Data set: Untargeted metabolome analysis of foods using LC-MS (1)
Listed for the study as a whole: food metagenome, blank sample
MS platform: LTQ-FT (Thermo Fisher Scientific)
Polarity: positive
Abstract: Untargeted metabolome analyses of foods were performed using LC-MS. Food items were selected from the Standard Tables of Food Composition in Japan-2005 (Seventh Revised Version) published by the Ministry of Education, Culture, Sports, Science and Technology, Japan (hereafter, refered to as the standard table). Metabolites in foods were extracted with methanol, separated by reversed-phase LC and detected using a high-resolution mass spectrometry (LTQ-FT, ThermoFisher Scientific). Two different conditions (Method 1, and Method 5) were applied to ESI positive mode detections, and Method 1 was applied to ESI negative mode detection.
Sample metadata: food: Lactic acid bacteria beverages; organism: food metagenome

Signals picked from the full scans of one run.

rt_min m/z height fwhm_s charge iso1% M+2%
97.69 613.688 3.1e3 62 - - -
97.74 600.307 5.9e3 23 - - -
97.74 527.182 3.8e3 28 - - -
97.74 590.312 3.5e3 20 - - -
97.74 518.461 3.1e3 78 - - -
97.82 776.473 6.0e4 40 1 51 15
97.82 759.448 1.2e4 40 - - -
97.82 790.497 8.2e3 36 1 62 -
97.82 677.019 3.8e3 95 - - -
97.89 1120.610 3.8e3 86 - - -
98.03 732.447 4.4e4 43 1 54 14
98.03 702.542 4.7e3 39 1 53 -
98.10 843.093 5.7e3 64 - - -
98.17 715.421 8.3e3 33 - - -
98.17 228.232 5.5e3 29 - - -
98.17 967.421 3.2e3 21 - - -
98.23 688.523 5.2e3 21 - - -
98.33 671.394 4.8e3 37 - - -
98.33 392.277 4.4e3 70 - - -
98.33 702.534 4.2e3 49 - - -
98.33 560.321 3.5e3 29 - - -
98.33 576.369 3.1e3 22 - - -
98.38 688.421 2.7e4 39 1 49 -
98.38 702.439 8.2e3 33 1 56 -
98.38 672.405 5.0e3 30 - - -
98.45 287.222 4.2e3 28 - - -
98.45 482.409 3.6e3 46 - - -
98.50 644.395 1.6e4 38 1 41 -
98.50 445.120 1.2e4 28 1 38 25
98.50 480.158 7.3e3 31 - - -
98.50 463.131 6.4e3 25 - - -
98.50 644.493 5.3e3 33 1 50 -
98.50 464.131 3.2e3 18 - - -
98.55 627.367 3.1e3 29 - - -
98.60 658.411 4.9e3 35 - - -
98.60 561.193 3.7e3 104 - - -
98.60 479.316 2.9e3 39 - - -
98.64 601.372 3.3e3 31 - - -
98.69 790.568 4.2e3 19 - - -
98.73 614.385 3.7e3 30 - - -
98.77 600.367 8.1e3 34 - - -
98.77 519.209 4.3e3 20 - - -
98.81 556.337 3.5e3 32 - - -
98.81 760.585 3.3e3 77 - - -
98.81 747.086 3.2e3 27 - - -
98.90 600.469 6.2e3 30 - - -
98.90 790.583 5.9e3 51 1 48 -
98.94 716.556 3.9e3 132 - - -
98.99 962.243 5.0e3 22 - - -
99.02 476.291 3.5e3 40 - - -
99.02 748.639 3.3e3 27 - - -
99.10 613.777 5.3e3 17 - - -
99.10 849.513 3.6e3 22 - - -
99.14 952.847 3.0e3 57 - - -
99.18 556.443 6.1e3 27 - - -
99.18 392.271 4.2e3 30 - - -
99.26 967.412 4.2e3 54 - - -
99.26 747.091 3.2e3 23 - - -
99.31 746.560 5.7e3 55 - - -
99.40 460.346 3.1e3 23 - - -
99.48 673.216 3.0e3 71 - - -
99.56 512.416 7.3e3 25 1 25 -
99.56 747.083 3.5e3 25 - - -
99.60 1124.109 3.9e3 54 - - -
99.64 703.537 3.6e3 44 - - -
99.73 706.174 3.5e3 14 - - -
99.77 717.456 2.9e3 83 - - -
99.87 468.390 6.3e3 30 - - -
99.99 653.592 7.0e3 84 1 53 -
99.99 339.159 3.1e3 22 - - -
100.02 686.639 3.7e3 55 - - -
100.06 253.086 1.0e4 25 - - -
100.06 668.608 4.5e3 135 - - -
100.10 407.335 4.0e3 17 - - -
100.13 495.427 6.8e3 28 - - -
100.13 378.286 6.7e3 37 - - -
100.13 360.150 6.4e3 261 - - -
100.13 673.422 5.2e3 13 - - -
100.18 426.288 3.9e4 391 1 25 -
100.18 658.510 1.3e4 59 1 41 -
100.18 424.362 1.2e4 15 - - -
100.18 329.173 9.2e3 15 - - -
100.18 677.015 7.2e3 16 - - -
100.18 365.105 5.5e3 73 - - -
100.18 667.513 5.5e3 27 - - -
100.18 703.545 5.2e3 20 - - -
100.25 614.485 2.3e4 32 1 31 -
100.25 628.501 1.2e4 51 - - -
100.25 392.273 1.0e4 14 - - -
100.25 996.614 1.0e4 18 - - -
100.25 380.337 9.8e3 13 - - -
100.25 396.259 9.5e3 63 - - -
100.25 490.267 8.4e3 45 - - -
100.25 611.182 6.0e3 28 - - -
100.25 628.390 5.9e3 33 - - -
100.25 518.460 5.8e3 15 - - -
100.25 428.247 4.7e3 23 - - -
100.25 392.229 4.4e3 22 - - -
100.25 696.512 4.4e3 30 - - -
100.25 468.257 3.5e3 22 - - -
100.25 429.205 3.5e3 23 - - -
100.25 421.348 3.4e3 21 - - -
100.25 597.448 3.4e3 27 - - -
100.31 458.279 2.3e4 122 1 34 -
100.31 664.457 2.1e4 75 - - -
100.31 454.281 1.4e4 111 1 28 -
100.31 909.554 1.3e4 83 - - -
100.31 394.352 1.2e4 21 - - -
100.31 519.208 9.7e3 29 - - -
100.31 777.481 9.4e3 47 - - -
100.31 708.517 9.2e3 63 1 57 -
100.31 461.197 5.0e3 30 - - -
100.31 585.480 4.9e3 62 - - -
100.31 584.372 4.5e3 21 - - -
100.31 462.306 4.1e3 47 - - -
100.31 313.238 3.6e3 28 - - -
100.31 426.236 3.2e3 27 - - -
100.36 694.496 4.1e4 70 1 51 -
100.36 570.458 3.3e4 31 1 34 -
100.36 760.464 1.8e4 129 - - -
100.36 748.524 1.8e4 87 - - -
100.36 672.416 1.3e4 55 - - -
100.36 821.503 1.1e4 61 - - -
100.36 614.736 1.1e4 53 - - -
100.36 562.070 9.9e3 27 - - -
100.36 424.254 4.8e3 34 - - -
100.36 413.232 4.2e3 38 - - -
100.41 440.268 3.6e4 124 1 25 -
100.41 472.259 1.4e4 75 - - -
100.41 732.451 1.3e4 49 - - -
100.41 672.526 9.1e3 47 - - -
100.41 336.311 7.3e3 14 - - -
100.41 360.239 5.2e3 49 - - -
100.41 394.248 3.2e3 28 - - -
100.45 663.454 4.5e4 85 - - -
100.45 680.481 2.7e4 76 1 53 16
100.45 733.509 2.6e4 89 - - -
100.45 653.523 1.7e4 129 1 51 -
100.45 953.582 1.1e4 49 - - -
100.45 378.249 1.0e4 143 - - -
100.45 688.425 9.3e3 43 - - -
100.45 350.326 8.6e3 22 - - -
100.45 410.238 7.5e3 155 - - -
100.45 893.545 6.4e3 45 - - -
100.45 700.431 5.9e3 37 - - -
100.45 280.248 4.6e3 38 - - -
100.48 584.474 1.3e4 49 - - -
100.48 406.244 5.9e3 47 - - -
100.48 717.448 5.7e3 29 - - -
100.48 656.400 5.3e3 12 - - -
100.51 526.431 3.3e4 36 1 32 -
100.51 747.522 3.1e4 67 - - -
100.51 408.278 2.4e4 133 - - -
100.51 540.447 1.3e4 85 - - -
100.51 562.950 1.1e4 36 - - -
100.51 560.320 1.1e4 113 - - -
100.51 612.643 9.3e3 43 - - -
100.51 436.274 9.1e3 45 - - -
100.51 447.216 7.3e3 44 - - -
100.51 642.559 5.0e3 14 - - -
100.51 655.548 4.0e3 31 - - -
100.51 644.401 3.3e3 33 - - -
100.55 892.542 9.7e3 111 - - -
100.55 392.268 9.1e3 29 - - -
100.55 493.295 8.0e3 47 1 44 -
100.55 716.557 7.9e3 51 - - -
100.55 748.641 7.4e3 26 - - -
100.55 564.883 6.3e3 21 - - -
100.55 460.355 6.1e3 15 - - -
100.55 284.266 3.8e3 60 - - -
100.60 804.492 1.6e4 296 1 42 -
100.60 311.222 5.2e3 63 - - -
100.60 910.563 5.1e3 24 - - -
100.60 750.525 4.9e3 32 - - -
100.60 600.369 3.8e3 49 - - -
100.65 482.405 2.7e4 37 1 29 -
100.65 674.464 2.4e4 15 - - -
100.65 734.509 1.3e4 91 - - -
100.65 496.421 1.1e4 85 - - -
100.65 764.540 8.2e3 49 - - -
100.65 360.279 6.3e3 11 - - -
100.65 1122.343 6.1e3 25 - - -
100.65 504.252 5.5e3 24 - - -
100.65 673.420 4.6e3 20 - - -
100.65 966.101 4.3e3 18 - - -
100.70 848.519 1.6e4 296 - - -
100.70 702.536 1.1e4 24 - - -
100.70 516.971 9.0e3 127 - - -
100.70 747.084 8.5e3 44 - - -
100.70 465.381 6.4e3 24 - - -
100.70 509.406 5.7e3 24 - - -
100.70 665.463 5.4e3 53 - - -
100.70 390.264 3.8e3 17 - - -
100.70 473.261 3.6e3 40 - - -
100.76 892.556 1.0e4 33 - - -
100.76 422.257 9.2e3 111 - - -
100.76 490.274 6.2e3 13 - - -
100.76 749.532 6.1e3 40 - - -
100.76 997.598 5.9e3 13 - - -
100.76 735.501 5.0e3 19 - - -
100.81 438.378 1.8e4 40 1 23 -
100.81 452.395 9.6e3 44 - - -
100.81 761.464 7.8e3 53 - - -
100.81 409.280 6.1e3 109 - - -
100.81 615.788 4.5e3 26 - - -
100.85 996.610 1.0e4 20 - - -
100.85 967.413 9.1e3 20 - - -
100.85 266.233 7.1e3 159 - - -
100.88 301.274 1.1e4 42 - - -
100.88 611.188 7.8e3 36 - - -
100.88 459.281 5.8e3 72 - - -
100.88 439.380 5.5e3 40 - - -
100.88 655.537 5.4e3 37 - - -
100.88 295.226 4.7e3 76 - - -
100.91 953.854 1.1e4 46 - - -
100.91 394.352 9.3e3 35 - - -
100.91 408.368 6.9e3 18 - - -
100.91 518.463 6.9e3 21 - - -
100.91 668.604 6.5e3 41 - - -
100.91 669.522 6.4e3 27 - - -
100.95 336.326 2.2e4 22 1 26 -
100.95 849.520 1.2e4 67 - - -
100.95 357.246 6.0e3 93 - - -
100.95 615.491 5.3e3 34 - - -
101.02 707.359 5.1e4 14 1 31 -
101.02 668.346 2.8e4 14 1 41 -
101.02 949.589 2.8e4 16 1 58 -
101.02 968.608 2.1e4 18 - - -
101.02 422.293 1.4e4 104 - - -
101.02 964.816 1.3e4 26 - - -
101.02 436.305 1.2e4 16 - - -
101.02 641.563 1.1e4 70 - - -
101.02 562.070 1.1e4 31 - - -
101.02 475.314 1.1e4 22 - - -
101.02 1124.109 8.2e3 31 - - -
101.02 479.315 7.2e3 167 - - -
101.02 493.301 6.9e3 50 - - -
101.02 716.561 6.7e3 48 - - -
101.02 346.259 5.9e3 86 - - -
101.02 518.836 5.2e3 47 - - -
101.08 916.568 1.7e4 19 - - -
101.08 354.311 1.3e4 16 - - -
101.08 408.372 7.0e3 19 - - -
101.08 700.439 6.7e3 30 - - -
101.08 766.523 5.7e3 31 - - -
101.08 590.382 5.3e3 31 - - -
101.08 749.410 3.8e3 18 - - -
101.15 730.571 1.4e4 84 1 47 -
101.15 673.220 8.3e3 73 - - -
101.15 805.500 8.1e3 31 - - -
101.15 563.832 7.1e3 143 - - -
101.15 447.218 4.6e3 57 - - -
101.22 263.237 1.6e4 13 - - -
101.22 738.579 5.6e3 31 - - -
101.28 517.716 1.1e4 115 - - -
101.28 747.089 9.3e3 86 - - -
101.28 610.562 8.6e3 104 - - -
101.28 966.111 5.0e3 53 - - -
101.33 761.471 8.3e3 40 - - -
101.33 392.270 6.5e3 19 - - -
101.33 490.271 5.5e3 73 - - -
101.33 788.617 5.4e3 23 - - -
101.33 613.686 4.9e3 59 - - -
101.37 461.197 3.6e3 113 - - -
101.41 996.606 7.5e3 27 - - -
101.41 436.274 4.6e3 27 - - -
101.41 298.246 4.2e3 28 - - -
101.44 864.534 1.5e4 20 - - -
101.44 685.525 9.2e3 117 - - -
101.48 461.305 1.0e4 170 - - -
101.48 805.490 7.6e3 37 - - -
101.48 465.379 4.2e3 17 - - -
101.48 671.966 3.7e3 12 - - -
101.53 686.541 1.7e4 119 - - -
101.53 392.227 4.2e3 38 - - -
101.58 716.439 1.6e4 190 - - -
101.58 908.557 1.6e4 170 - - -
101.58 249.206 1.5e4 170 - - -
101.58 654.521 7.6e3 65 - - -
101.58 207.159 4.0e3 72 - - -
101.62 774.598 8.6e3 28 - - -
101.62 966.803 8.1e3 29 - - -
101.62 959.680 7.4e3 55 - - -
101.62 644.392 4.2e3 33 - - -
101.67 438.379 1.6e4 21 - - -
101.67 614.734 9.5e3 21 - - -
101.67 672.414 8.1e3 137 - - -
101.67 645.588 6.9e3 23 - - -
101.67 618.422 6.4e3 23 - - -
101.67 655.538 5.9e3 43 - - -
101.67 702.537 5.1e3 23 - - -
101.67 355.230 4.8e3 82 - - -
101.67 511.306 4.5e3 19 - - -
101.67 688.421 4.2e3 22 - - -
101.73 336.326 6.8e4 18 1 22 -
101.73 612.185 9.0e3 34 - - -
101.73 687.542 7.5e3 85 - - -
101.73 849.518 6.8e3 14 - - -
101.73 675.746 6.3e3 49 - - -
101.73 377.325 4.5e3 27 - - -
101.73 311.294 3.9e3 27 - - -
101.76 408.366 5.5e3 22 - - -
101.80 590.385 7.4e3 24 - - -
101.80 777.485 7.2e3 18 - - -
101.80 489.332 7.0e3 43 1 52 -
101.80 436.307 6.9e3 47 - - -
101.80 658.509 6.7e3 24 - - -
101.84 642.524 1.4e4 58 - - -
101.84 996.588 8.7e3 18 - - -
101.84 475.318 8.2e3 43 - - -
101.84 865.536 7.1e3 14 - - -
101.84 482.413 6.6e3 16 - - -
101.84 364.345 3.9e3 18 - - -
101.87 280.263 6.7e4 21 1 15 -
101.87 592.549 3.3e4 18 1 45 -
101.87 849.526 7.8e3 38 - - -
101.87 732.462 7.6e3 35 - - -
101.87 664.451 5.9e3 30 - - -
101.91 198.185 1.6e4 188 - - -
101.91 562.950 1.1e4 43 - - -
101.91 612.178 8.1e3 31 - - -
101.91 677.022 7.6e3 32 - - -
101.94 671.550 1.0e4 63 - - -
101.94 564.876 5.4e3 32 - - -
101.94 392.230 4.6e3 22 - - -
101.97 909.560 9.5e3 120 - - -
101.97 770.570 5.8e3 15 - - -
101.97 311.221 4.5e3 58 - - -
102.02 431.274 7.1e3 112 - - -
102.02 832.629 4.9e3 18 - - -
102.02 413.307 3.8e3 36 - - -
102.06 750.206 1.0e4 22 - - -
102.06 610.566 6.7e3 30 - - -
102.06 406.243 5.4e3 24 - - -
102.06 570.458 5.3e3 41 - - -
102.09 519.210 1.1e4 83 - - -
102.09 460.348 6.8e3 14 - - -
102.09 463.270 6.0e3 17 - - -
102.09 656.407 5.3e3 21 - - -
102.09 1072.305 5.3e3 50 - - -
102.09 938.855 4.7e3 35 - - -
102.13 967.412 8.7e3 24 - - -
102.13 717.525 8.1e3 25 - - -
102.17 639.556 7.8e4 91 1 56 27
102.17 951.842 3.2e4 100 1 85 -
102.17 965.817 1.4e4 94 - - -
102.17 964.819 1.1e4 19 - - -
102.17 892.547 7.9e3 37 - - -
102.17 518.092 4.1e3 17 - - -
102.17 494.299 3.7e3 14 - - -
102.17 429.321 3.1e3 21 - - -
102.20 738.574 8.9e3 79 - - -
102.20 953.576 8.6e3 28 - - -
102.20 777.476 6.1e3 37 - - -
102.23 671.547 1.1e4 46 1 49 -
102.23 996.602 8.7e3 25 - - -
102.23 654.512 6.2e3 21 - - -
102.23 687.535 6.0e3 21 - - -
102.23 481.131 5.5e3 27 - - -
102.23 399.286 5.1e3 17 - - -
102.23 355.303 4.0e3 16 - - -
102.26 966.819 1.0e4 98 1 74 55
102.26 417.297 8.3e3 125 - - -
102.26 865.522 7.1e3 28 - - -
102.26 537.152 6.7e3 16 - - -
102.26 599.490 5.6e3 34 - - -
102.26 688.434 5.3e3 48 - - -
102.29 554.177 3.1e4 14 1 45 29
102.29 519.140 2.6e4 14 1 47 29
102.29 604.405 1.5e4 23 - - -
102.29 864.530 1.4e4 121 - - -
102.29 612.643 9.4e3 87 - - -
102.29 1122.349 5.9e3 19 - - -
102.29 554.460 5.1e3 16 - - -
102.29 462.306 4.0e3 26 - - -
102.29 401.289 4.0e3 23 - - -
102.33 788.614 1.1e4 49 - - -
102.33 618.421 6.7e3 60 - - -
102.33 774.595 4.9e3 37 - - -
102.33 613.187 4.4e3 15 - - -
102.36 666.603 6.2e4 134 1 53 21
102.36 267.268 1.7e4 142 - - -
102.36 653.505 9.3e3 25 - - -
102.36 732.454 9.1e3 51 - - -
102.36 959.672 8.0e3 62 - - -
102.36 482.411 7.9e3 18 - - -
102.36 563.834 7.0e3 25 - - -
102.36 739.575 5.0e3 41 - - -
102.36 784.520 3.4e3 15 - - -
102.40 643.587 4.5e4 130 1 52 -
102.40 938.871 8.0e3 50 - - -
102.40 610.565 6.8e3 16 - - -
102.40 518.835 6.1e3 26 - - -
102.40 1073.307 5.8e3 37 - - -
102.40 1251.146 4.7e3 24 - - -
102.40 744.458 4.6e3 37 - - -
102.40 376.285 4.6e3 11 - - -
102.40 271.189 3.4e3 31 - - -
102.44 760.466 1.4e4 160 1 52 -
102.44 598.494 1.0e4 111 - - -
